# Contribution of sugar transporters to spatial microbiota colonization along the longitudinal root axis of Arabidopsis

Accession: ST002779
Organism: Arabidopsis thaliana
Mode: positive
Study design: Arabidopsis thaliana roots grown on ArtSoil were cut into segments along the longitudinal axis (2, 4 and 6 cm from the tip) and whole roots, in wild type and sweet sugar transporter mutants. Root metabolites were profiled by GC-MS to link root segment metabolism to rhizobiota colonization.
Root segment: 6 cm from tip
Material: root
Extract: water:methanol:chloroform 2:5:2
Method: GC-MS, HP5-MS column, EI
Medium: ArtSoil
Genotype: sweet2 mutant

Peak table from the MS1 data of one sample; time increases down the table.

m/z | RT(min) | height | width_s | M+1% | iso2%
156.0 | 10.50 | 1.9e3 | 2 | - | -
117.0 | 10.51 | 4.9e3 | 3 | - | -
132.0 | 10.51 | 2.4e3 | 2 | - | -
146.1 | 10.51 | 1.8e3 | 3 | - | -
83.0 | 10.51 | 1.6e3 | 2 | - | -
229.1 | 10.52 | 6.1e3 | 2 | 21 | 13
129.0 | 10.52 | 1.9e3 | 2 | - | -
128.0 | 10.53 | 1.6e3 | 2 | - | -
218.1 | 10.54 | 3.8e3 | 2 | - | -
142.1 | 10.54 | 3.7e3 | 2 | - | -
71.1 | 10.55 | 4.4e3 | 3 | - | -
85.1 | 10.55 | 3.6e3 | 3 | - | -
99.0 | 10.56 | 1.8e3 | 3 | - | -
224.1 | 10.57 | 1.0e4 | 2 | 17 | 8
337.1 | 10.57 | 3.5e3 | 2 | 31 | 11
352.1 | 10.57 | 2.7e3 | 1 | 30 | -
195.0 | 10.57 | 1.8e3 | 2 | - | -
283.1 | 10.57 | 6.2e3 | 2 | 25 | 10
184.0 | 10.57 | 3.8e3 | 2 | 23 | 17
70.0 | 10.57 | 2.5e3 | 3 | - | -
82.0 | 10.57 | 1.9e3 | 2 | - | -
171.0 | 10.57 | 1.6e3 | 2 | - | -
157.0 | 10.58 | 5.6e3 | 1 | 14 | -
83.0 | 10.58 | 2.3e3 | 2 | - | -
129.1 | 10.58 | 7.4e3 | 2 | - | -
111.0 | 10.58 | 2.0e3 | 2 | - | -
253.0 | 10.60 | 1.8e3 | 5 | - | -
252.0 | 10.60 | 4.4e3 | 2 | - | -
209.0 | 10.60 | 2.4e3 | 2 | 24 | -
128.0 | 10.61 | 1.9e3 | 3 | - | -
174.0 | 10.63 | 1.6e3 | 2 | - | -
207.0 | 10.64 | 6.0e3 | 3 | 21 | -
87.0 | 10.64 | 2.1e3 | 2 | - | -
133.0 | 10.64 | 4.2e3 | 2 | - | -
221.1 | 10.64 | 4.1e3 | 1 | 25 | 13
262.0 | 10.64 | 3.4e3 | 2 | - | -
187.9 | 10.64 | 2.7e3 | 2 | - | -
235.0 | 10.64 | 2.2e3 | 1 | 25 | -
205.0 | 10.64 | 1.6e3 | 2 | - | -
160.0 | 10.64 | 3.1e3 | 2 | - | -
365.2 | 10.64 | 3.0e3 | 1 | 36 | 19
142.0 | 10.66 | 1.8e3 | 2 | - | -
141.0 | 10.70 | 1.8e3 | 2 | - | -
255.1 | 10.72 | 6.3e3 | 2 | 26 | 20
103.0 | 10.77 | 9.8e3 | 2 | 12 | 20
173.0 | 10.77 | 8.2e3 | 2 | 20 | 13
172.1 | 10.77 | 5.9e3 | 2 | - | -
117.0 | 10.77 | 3.6e3 | 2 | - | -
262.0 | 10.77 | 2.8e3 | 2 | 27 | 11
89.0 | 10.77 | 2.4e3 | 2 | - | -
201.0 | 10.77 | 2.1e3 | 2 | - | -
144.0 | 10.77 | 2.1e3 | 2 | - | -
128.0 | 10.77 | 2.0e3 | 2 | - | -
191.1 | 10.78 | 5.5e3 | 2 | 20 | 21
365.1 | 10.78 | 2.0e3 | 2 | 38 | 21
142.0 | 10.78 | 1.8e3 | 2 | - | -
133.0 | 10.78 | 4.8e3 | 2 | - | -
229.1 | 10.78 | 2.1e3 | 1 | - | -
100.0 | 10.78 | 1.6e3 | 2 | - | -
139.0 | 10.78 | 2.2e3 | 2 | - | -
252.9 | 10.79 | 2.4e3 | 2 | - | -
179.0 | 10.79 | 6.2e3 | 2 | 16 | 10
211.0 | 10.79 | 4.0e3 | 2 | 16 | 10
136.0 | 10.79 | 1.8e3 | 2 | - | -
142.0 | 10.82 | 6.0e3 | 2 | 14 | -
206.0 | 10.82 | 4.6e3 | 2 | - | -
283.1 | 10.82 | 3.2e3 | 1 | 27 | 12
352.1 | 10.82 | 2.0e3 | 2 | 39 | -
337.1 | 10.83 | 2.3e3 | 1 | 26 | 24
100.0 | 10.83 | 2.2e3 | 2 | - | -
188.1 | 10.86 | 2.3e3 | 2 | - | -
97.0 | 10.87 | 2.3e3 | 2 | - | -
103.0 | 10.87 | 8.7e3 | 2 | 15 | -
173.0 | 10.87 | 6.3e3 | 2 | 22 | -
172.1 | 10.87 | 4.8e3 | 2 | - | -
201.0 | 10.87 | 1.9e3 | 1 | - | -
146.0 | 10.87 | 1.8e3 | 2 | - | -
114.0 | 10.87 | 1.7e3 | 2 | - | -
202.1 | 10.87 | 1.6e3 | 2 | - | -
89.0 | 10.88 | 2.5e3 | 2 | - | -
365.1 | 10.88 | 1.6e3 | 1 | - | -
262.1 | 10.88 | 7.7e3 | 2 | - | -
327.0 | 10.89 | 5.2e3 | 2 | 36 | -
503.1 | 10.89 | 2.9e3 | 2 | 54 | -
341.0 | 10.89 | 3.5e3 | 2 | 36 | 26
398.9 | 10.89 | 2.2e3 | 2 | 32 | -
281.0 | 10.90 | 1.3e4 | 2 | 32 | 19
415.0 | 10.90 | 4.3e3 | 2 | 39 | -
271.1 | 10.90 | 6.9e3 | 2 | 25 | 17
85.1 | 10.91 | 6.5e3 | 3 | - | -
71.1 | 10.92 | 8.7e3 | 3 | - | -
113.0 | 10.92 | 2.3e3 | 3 | - | -
83.0 | 10.92 | 1.9e3 | 3 | - | -
98.0 | 10.92 | 1.8e3 | 3 | - | -
99.1 | 10.92 | 6.1e3 | 2 | - | -
70.0 | 10.92 | 3.1e3 | 3 | - | -
105.0 | 10.92 | 3.0e3 | 2 | - | -
159.0 | 10.92 | 2.4e3 | 2 | - | -
231.0 | 10.92 | 1.8e3 | 2 | - | -
129.0 | 10.93 | 9.8e3 | 2 | - | -
116.0 | 10.93 | 9.2e3 | 2 | - | -
203.0 | 10.93 | 8.7e3 | 2 | - | -
151.0 | 10.93 | 5.9e3 | 2 | 17 | 7
205.0 | 10.93 | 5.1e3 | 2 | 22 | -
260.0 | 10.93 | 5.1e3 | 2 | 29 | -
163.0 | 10.93 | 4.0e3 | 2 | - | -
291.1 | 10.93 | 3.3e3 | 2 | - | -
87.0 | 10.93 | 2.6e3 | 2 | - | -
161.0 | 10.93 | 2.3e3 | 2 | - | -
155.0 | 10.93 | 2.0e3 | 3 | - | -
259.0 | 10.93 | 1.9e3 | 2 | - | -
293.0 | 10.93 | 1.8e3 | 2 | 27 | 29
128.0 | 10.93 | 1.7e3 | 5 | - | -
207.0 | 10.93 | 7.6e3 | 2 | 20 | -
204.0 | 10.93 | 6.4e3 | 2 | - | -
115.0 | 10.93 | 5.8e3 | 2 | - | -
61.0 | 10.93 | 4.1e3 | 2 | 11 | -
350.1 | 10.93 | 3.4e3 | 2 | 36 | 16
100.0 | 10.93 | 2.7e3 | 2 | - | -
157.0 | 10.93 | 2.6e3 | 2 | - | -
104.0 | 10.93 | 2.1e3 | 2 | - | -
237.0 | 10.93 | 1.8e3 | 1 | - | -
92.9 | 10.93 | 1.9e3 | 2 | - | -
84.0 | 10.95 | 3.3e3 | 4 | - | -
243.1 | 10.96 | 2.1e3 | 2 | - | -
81.0 | 10.99 | 1.7e3 | 3 | - | -
99.1 | 10.99 | 5.6e3 | 3 | - | -
67.0 | 10.99 | 2.8e3 | 3 | - | -
95.0 | 10.99 | 1.8e3 | 2 | - | -
97.1 | 11.00 | 6.3e3 | 3 | - | -
123.1 | 11.00 | 3.6e3 | 3 | - | -
109.0 | 11.00 | 2.5e3 | 2 | - | -
200.0 | 11.02 | 2.2e3 | 2 | - | -
174.1 | 11.02 | 1.5e4 | 2 | - | -
175.0 | 11.02 | 3.7e3 | 4 | - | -
86.0 | 11.02 | 2.4e3 | 4 | - | -
176.0 | 11.02 | 1.7e3 | 2 | - | -
88.9 | 11.02 | 1.9e3 | 3 | - | -
102.0 | 11.02 | 1.8e3 | 2 | - | -
104.0 | 11.02 | 1.6e3 | 1 | - | -
146.0 | 11.03 | 4.0e3 | 3 | - | -
103.0 | 11.03 | 9.3e3 | 2 | - | -
243.1 | 11.03 | 8.7e3 | 2 | 23 | 13
100.0 | 11.03 | 8.4e3 | 2 | - | -
161.1 | 11.03 | 8.3e3 | 2 | 19 | 13
101.0 | 11.03 | 7.7e3 | 2 | - | -
115.0 | 11.03 | 7.0e3 | 2 | - | -
128.0 | 11.03 | 4.9e3 | 2 | - | -
88.0 | 11.03 | 2.9e3 | 2 | - | -
141.0 | 11.03 | 2.4e3 | 2 | - | -
83.0 | 11.03 | 2.1e3 | 4 | - | -
145.0 | 11.03 | 1.9e3 | 2 | - | -
191.0 | 11.03 | 1.9e3 | 3 | - | -
111.0 | 11.03 | 3.3e3 | 2 | - | -
129.0 | 11.03 | 2.5e3 | 2 | - | -
172.0 | 11.03 | 2.1e3 | 1 | - | -
275.0 | 11.04 | 2.2e3 | 1 | - | -
143.0 | 11.04 | 2.1e3 | 2 | - | -
227.1 | 11.05 | 2.0e3 | 3 | - | -
221.0 | 11.06 | 3.2e3 | 2 | 27 | -
341.0 | 11.06 | 1.7e3 | 2 | - | -
101.0 | 11.11 | 3.0e3 | 2 | - | -
105.0 | 11.11 | 1.7e3 | 3 | - | -
121.1 | 11.11 | 6.6e3 | 2 | 11 | 20
70.1 | 11.11 | 6.3e3 | 2 | - | -
95.1 | 11.11 | 5.4e3 | 2 | - | -
61.0 | 11.11 | 3.5e3 | 2 | - | -
229.1 | 11.11 | 1.4e4 | 2 | 22 | -
109.1 | 11.11 | 1.2e4 | 2 | 16 | -
96.1 | 11.11 | 9.0e3 | 2 | - | -
132.0 | 11.11 | 8.5e3 | 2 | - | -
173.1 | 11.11 | 7.8e3 | 2 | - | -
201.1 | 11.11 | 7.5e3 | 2 | 19 | 7
72.0 | 11.11 | 7.4e3 | 2 | - | -
113.1 | 11.11 | 7.3e3 | 2 | - | -
214.1 | 11.11 | 7.3e3 | 2 | - | -
71.1 | 11.11 | 5.2e3 | 2 | - | -
116.0 | 11.11 | 4.1e3 | 2 | - | -
87.0 | 11.11 | 4.1e3 | 2 | - | -
137.0 | 11.11 | 3.4e3 | 2 | - | -
81.0 | 11.11 | 2.5e3 | 2 | - | -
82.1 | 11.11 | 2.5e3 | 2 | - | -
93.0 | 11.11 | 2.2e3 | 2 | - | -
228.1 | 11.11 | 2.2e3 | 2 | - | -
107.0 | 11.11 | 2.1e3 | 3 | - | -
227.1 | 11.11 | 2.0e3 | 2 | - | -
199.0 | 11.11 | 1.6e3 | 2 | - | -
185.0 | 11.12 | 4.1e3 | 2 | 23 | -
172.1 | 11.12 | 3.8e3 | 2 | - | -
115.0 | 11.12 | 3.7e3 | 2 | - | -
67.0 | 11.12 | 3.1e3 | 2 | - | -
171.0 | 11.12 | 2.5e3 | 2 | - | -
89.0 | 11.12 | 2.3e3 | 2 | - | -
91.0 | 11.12 | 2.2e3 | 2 | - | -
110.0 | 11.12 | 1.9e3 | 2 | - | -
208.0 | 11.12 | 1.9e3 | 2 | - | -
146.1 | 11.12 | 2.4e3 | 4 | - | -
198.0 | 11.13 | 1.7e3 | 2 | - | -
191.1 | 11.13 | 1.1e4 | 2 | 17 | 12
244.1 | 11.14 | 1.8e3 | 2 | - | -
